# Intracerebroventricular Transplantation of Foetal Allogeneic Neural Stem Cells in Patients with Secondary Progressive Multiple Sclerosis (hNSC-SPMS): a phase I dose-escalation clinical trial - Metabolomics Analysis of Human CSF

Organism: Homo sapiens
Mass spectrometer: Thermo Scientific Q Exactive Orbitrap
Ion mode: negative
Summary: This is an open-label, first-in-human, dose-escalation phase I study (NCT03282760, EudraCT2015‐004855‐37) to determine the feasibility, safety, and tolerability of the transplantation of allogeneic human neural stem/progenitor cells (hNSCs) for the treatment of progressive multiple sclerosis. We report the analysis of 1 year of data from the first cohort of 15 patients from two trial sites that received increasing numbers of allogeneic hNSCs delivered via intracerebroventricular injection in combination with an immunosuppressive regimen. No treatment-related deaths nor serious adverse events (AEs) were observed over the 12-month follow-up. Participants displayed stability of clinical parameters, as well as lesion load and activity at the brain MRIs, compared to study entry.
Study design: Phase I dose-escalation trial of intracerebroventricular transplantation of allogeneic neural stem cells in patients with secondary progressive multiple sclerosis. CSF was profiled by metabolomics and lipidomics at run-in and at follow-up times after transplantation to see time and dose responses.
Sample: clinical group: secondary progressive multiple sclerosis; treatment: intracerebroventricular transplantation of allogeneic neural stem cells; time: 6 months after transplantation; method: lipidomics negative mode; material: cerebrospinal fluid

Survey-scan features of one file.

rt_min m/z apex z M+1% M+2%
4.02 292.062 1.5e4 - - -
4.02 318.993 9.5e3 - - -
4.02 177.981 8.4e3 - - -
4.03 159.077 1.8e4 - - -
4.03 284.162 1.1e4 - - -
4.03 454.172 1.1e4 - - -
4.03 233.155 8.6e3 - - -
4.03 290.969 8.0e3 - - -
4.03 441.253 7.9e3 - - -
4.03 148.051 7.9e3 - - -
4.03 497.168 7.3e3 - - -
4.04 205.159 1.0e4 - - -
4.04 478.217 9.2e3 - - -
4.04 175.097 7.7e3 - - -
4.04 147.055 7.6e3 - - -
4.04 279.172 7.5e3 - - -
4.04 240.124 7.5e3 - - -
4.04 239.159 7.4e3 - - -
4.04 336.968 6.8e3 - - -
4.05 222.988 1.2e4 - - -
4.05 300.026 1.1e4 - - -
4.05 198.124 1.0e4 - - -
4.05 161.071 9.8e3 - - -
4.05 643.575 9.2e3 - - -
4.05 243.135 8.6e3 - - -
4.05 205.098 8.1e3 - - -
4.05 702.543 7.6e3 - - -
4.05 300.044 9.8e3 - - -
4.05 221.049 8.8e3 - - -
4.05 204.124 7.0e3 - - -
4.06 195.077 9.5e3 - - -
4.06 680.551 7.3e3 - - -
4.07 144.066 2.8e4 - - -
4.07 223.375 1.7e4 - - -
4.07 567.006 1.1e4 - - -
4.07 956.863 1.1e4 - - -
4.07 414.159 9.9e3 - - -
4.07 223.108 9.1e3 - - -
4.07 135.055 8.4e3 - - -
4.07 196.109 8.1e3 - - -
4.07 265.156 7.8e3 - - -
4.07 286.001 7.7e3 - - -
4.07 215.129 7.2e3 - - -
4.07 231.135 2.5e4 - - -
4.07 1016.854 1.1e4 - - -
4.07 990.838 1.1e4 - - -
4.07 175.087 8.8e3 - - -
4.07 270.146 8.6e3 - - -
4.07 473.218 8.5e3 - - -
4.07 413.222 8.2e3 - - -
4.07 377.986 7.4e3 - - -
4.08 202.098 1.1e4 - - -
4.08 302.198 1.0e4 - - -
4.08 301.024 1.0e4 - - -
4.08 226.108 9.4e3 - - -
4.08 182.118 8.8e3 - - -
4.08 188.082 8.6e3 - - -
4.09 282.252 9.8e3 - - -
4.09 503.203 8.9e3 - - -
4.10 292.026 1.4e4 - - -
4.10 237.029 9.0e3 - - -
4.10 170.910 8.2e3 - - -
4.11 320.955 1.1e4 - - -
4.11 167.834 1.0e4 - - -
4.11 125.071 9.7e3 - - -
4.11 192.077 7.4e3 - - -
4.11 253.156 9.1e3 - - -
4.11 448.065 8.6e3 - - -
4.11 175.133 7.3e3 - - -
4.12 261.029 9.1e3 - - -
4.12 245.106 8.0e3 - - -
4.12 481.302 7.6e3 - - -
4.13 497.168 8.8e3 - - -
4.13 214.108 7.8e3 - - -
4.13 172.993 1.2e4 - - -
4.13 286.001 8.4e3 - - -
4.13 197.930 8.1e3 - - -
4.14 173.092 2.3e4 - - -
4.14 261.146 1.9e4 - - -
4.15 131.070 1.0e4 - - -
4.16 188.082 8.6e3 - - -
4.16 164.963 1.1e4 - - -
4.16 475.383 1.1e4 - - -
4.16 231.090 1.1e4 - - -
4.16 142.086 8.7e3 - - -
4.17 275.045 1.2e4 - - -
4.17 227.140 1.1e4 - - -
4.17 220.109 1.0e4 - - -
4.17 142.050 1.0e4 - - -
4.17 279.164 9.6e3 - - -
4.17 357.014 8.6e3 - - -
4.17 143.081 7.7e3 - - -
4.18 1097.955 1.0e4 1 92 -
4.18 148.051 7.4e3 - - -
4.18 185.030 7.3e3 - - -
4.18 152.082 9.4e3 - - -
4.18 147.055 8.7e3 - - -
4.18 184.134 8.1e3 - - -
4.19 954.862 5.1e4 1 54 -
4.19 262.156 1.0e4 - - -
4.19 219.114 8.0e3 - - -
4.19 177.981 7.6e3 - - -
4.20 1016.854 1.5e4 - - -
4.20 192.077 7.7e3 - - -
4.20 378.984 6.5e3 - - -
4.20 229.144 1.2e4 - - -
4.20 188.971 1.1e4 - - -
4.21 535.407 1.6e4 - - -
4.21 200.173 9.5e3 - - -
4.21 226.108 9.0e3 - - -
4.21 182.093 8.5e3 - - -
4.21 139.050 8.4e3 - - -
4.21 215.093 8.3e3 - - -
4.22 175.133 7.4e3 - - -
4.23 232.965 2.6e4 - - -
4.23 187.108 1.2e4 - - -
4.23 520.392 1.1e4 - - -
4.23 199.046 1.0e4 - - -
4.23 156.980 9.5e3 - - -
4.23 259.122 8.9e3 - - -
4.23 164.071 8.4e3 - - -
4.24 171.066 9.4e3 - - -
4.24 391.192 9.1e3 - - -
4.25 266.151 1.4e4 - - -
4.25 702.543 1.1e4 - - -
4.25 270.146 1.1e4 - - -
4.25 478.217 8.8e3 - - -
4.25 243.135 7.6e3 - - -
4.26 207.011 1.6e4 - - -
4.27 329.288 5.7e4 - - -
4.27 471.300 1.8e4 - - -
4.27 221.067 1.2e4 - - -
4.27 340.204 9.3e3 - - -
4.28 343.192 2.0e4 - - -
4.28 173.081 1.2e4 - - -
4.29 182.929 1.0e5 1 15 48
4.29 467.287 3.3e4 1 35 -
4.29 567.297 2.0e4 - - -
4.29 194.093 1.0e4 - - -
4.29 643.576 8.9e3 - - -
4.29 991.836 8.1e3 - - -
4.29 202.098 7.9e3 - - -
4.30 953.859 6.6e4 - - -
4.30 155.910 3.4e4 - - -
4.30 414.159 1.5e4 - - -
4.30 373.063 9.8e3 - - -
4.30 166.834 9.5e3 - - -
4.30 512.361 9.0e3 - - -
4.31 418.196 1.4e4 - - -
4.31 239.077 4.8e4 - - -
4.31 547.422 3.2e4 1 42 -
4.31 306.201 1.4e4 - - -
4.31 989.835 1.2e4 - - -
4.31 379.004 1.0e4 - - -
4.31 245.984 1.0e4 - - -
4.31 394.982 1.0e4 - - -
4.32 281.125 1.8e4 - - -
4.32 719.345 1.7e4 - - -
4.32 503.202 1.3e4 - - -
4.32 292.204 1.2e4 - - -
4.32 680.550 1.0e4 - - -
4.33 407.266 5.1e4 - - -
4.33 365.164 1.7e4 - - -
4.33 391.306 1.5e4 - - -
4.33 425.277 1.3e4 - - -
4.33 859.707 1.1e4 - - -
4.33 511.359 2.0e4 - - -
4.33 649.010 1.4e4 - - -
4.33 195.077 9.3e3 - - -
4.33 223.109 8.0e3 - - -
4.34 535.406 2.0e4 - - -
4.34 330.292 1.4e4 - - -
4.34 223.376 1.4e4 - - -
4.34 618.485 1.2e4 - - -
4.34 282.252 1.1e4 - - -
4.34 330.984 9.3e3 - - -
4.34 320.990 8.1e3 - - -
4.35 365.266 2.2e4 - - -
4.35 299.259 1.8e4 - - -
4.35 357.014 1.0e4 - - -
4.35 269.013 9.4e3 - - -
4.36 305.198 8.1e4 - - -
4.36 339.200 5.1e4 - - -
4.36 375.294 2.5e4 - - -
4.36 403.001 1.8e4 - - -
4.36 455.202 1.3e4 - - -
4.36 243.179 1.2e4 - - -
4.36 156.990 8.4e3 - - -
4.36 288.031 7.8e4 - - -
4.36 501.205 3.9e4 - - -
4.36 263.950 3.7e4 - - -
4.36 179.955 3.3e4 - - -
4.36 447.134 2.6e4 - - -
4.36 646.132 1.6e4 - - -
4.36 1028.899 1.3e4 - - -
4.36 704.599 1.1e4 - - -
4.36 233.155 1.1e4 - - -
4.36 321.051 1.1e4 - - -
4.36 395.069 1.0e4 - - -
4.36 279.164 8.9e3 - - -
